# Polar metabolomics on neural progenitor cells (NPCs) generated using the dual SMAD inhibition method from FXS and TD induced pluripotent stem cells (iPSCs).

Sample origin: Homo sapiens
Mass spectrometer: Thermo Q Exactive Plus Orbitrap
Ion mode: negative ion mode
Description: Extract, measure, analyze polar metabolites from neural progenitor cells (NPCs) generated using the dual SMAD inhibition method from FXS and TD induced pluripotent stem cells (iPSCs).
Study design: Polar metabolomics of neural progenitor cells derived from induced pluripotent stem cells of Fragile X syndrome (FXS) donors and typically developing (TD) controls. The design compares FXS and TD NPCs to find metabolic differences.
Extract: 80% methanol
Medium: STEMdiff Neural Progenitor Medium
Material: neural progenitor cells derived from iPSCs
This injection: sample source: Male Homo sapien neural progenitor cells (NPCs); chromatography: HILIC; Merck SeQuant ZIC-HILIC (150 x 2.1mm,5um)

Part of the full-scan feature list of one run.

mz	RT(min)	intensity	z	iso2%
276.931	7.54	1.4e6	-	-
87.007	7.57	1.5e6	-	-
252.941	7.59	1.7e6	-	-
128.034	7.62	6.2e6	-	-
198.953	7.62	4.0e6	-	-
232.924	7.62	2.0e6	-	-
176.055	7.64	1.8e7	1	-
158.045	7.64	5.2e6	1	-
96.968	7.69	1.5e7	-	-
98.965	7.69	5.1e6	-	-
89.023	7.71	1.9e7	1	-
128.034	7.71	1.4e7	-	-
92.927	7.71	8.5e6	-	-
142.997	7.71	7.6e6	-	-
215.032	7.73	1.1e8	1	35
118.050	7.73	9.4e6	1	-
319.006	7.73	8.3e6	1	37
308.099	7.73	6.7e6	1	3
283.030	7.73	6.0e6	1	3
318.010	7.73	2.1e6	-	-
282.033	7.73	1.6e6	-	-
275.054	7.73	1.4e6	-	-
361.007	7.74	3.2e6	1	4
226.996	7.76	7.7e7	1	33
173.008	7.76	1.1e7	1	-
99.007	7.76	7.0e6	1	-
129.018	7.76	6.4e6	1	-
208.985	7.76	5.9e6	1	30
191.019	7.76	5.3e6	1	-
226.012	7.76	5.2e6	1	36
117.018	7.76	2.4e6	-	-
112.987	7.76	1.9e6	-	-
145.013	7.76	1.3e6	-	-
91.029	7.78	2.5e6	-	-
89.023	7.85	1.4e7	-	-
195.050	7.85	1.1e7	1	-
118.050	7.85	4.8e6	-	-
165.039	7.88	2.9e6	1	-
91.029	7.92	3.2e6	-	-
130.061	7.92	2.9e6	-	-
106.040	7.95	2.5e7	-	-
111.007	7.95	2.2e6	-	-
105.044	7.95	2.0e6	1	-
88.039	7.97	9.3e6	1	-
367.105	7.99	4.3e6	1	4
147.029	8.02	2.2e6	-	-
379.069	8.02	1.5e6	1	4
158.045	8.04	1.9e6	-	-
127.050	8.04	1.3e6	-	-
106.040	8.06	2.8e7	-	-
107.035	8.06	1.2e7	-	-
109.039	8.06	6.9e6	-	-
132.055	8.06	6.8e6	1	-
145.051	8.06	5.5e6	-	-
176.055	8.06	3.4e6	1	-
346.056	8.06	3.2e6	1	2
93.033	8.06	2.2e6	-	-
81.044	8.06	1.6e6	-	-
107.024	8.06	1.6e6	-	-
307.115	8.07	1.6e6	1	3
175.024	8.11	1.0e8	-	-
363.074	8.12	3.2e6	1	3
145.061	8.14	5.8e7	-	-
115.002	8.14	6.1e6	-	-
91.029	8.14	3.1e6	1	-
87.007	8.16	7.0e6	-	-
540.054	8.18	4.6e6	1	4
218.066	8.18	1.4e6	1	-
662.102	8.19	2.5e6	1	6
145.061	8.21	7.8e7	1	-
127.050	8.21	5.6e6	1	-
375.037	8.21	2.6e6	1	7
175.024	8.23	4.7e8	1	1
124.006	8.23	2.0e7	1	4
174.016	8.23	5.9e6	-	-
189.003	8.23	2.3e6	-	-
365.036	8.23	1.6e6	1	11
359.043	8.25	3.8e7	1	3
115.002	8.25	1.4e7	1	-
351.057	8.25	1.2e7	1	3
87.007	8.25	1.0e7	1	-
358.046	8.25	9.5e6	-	-
91.029	8.25	3.7e6	1	-
300.039	8.25	3.2e6	1	3
120.055	8.25	2.1e6	-	-
175.018	8.28	2.8e6	-	-
322.021	8.28	1.5e6	-	-
271.004	8.28	1.3e6	1	22
175.016	8.30	3.1e6	-	-
373.039	8.30	2.0e6	-	-
391.032	8.30	1.4e6	-	-
132.055	8.35	4.5e6	-	-
131.045	8.37	2.4e6	-	-
161.044	8.39	1.1e7	1	-
123.044	8.39	2.4e6	-	-
188.056	8.42	1.0e7	1	-
91.029	8.42	2.7e6	-	-
94.979	8.46	6.8e6	-	-
635.144	8.49	2.2e6	-	-
121.028	8.49	1.8e6	-	-
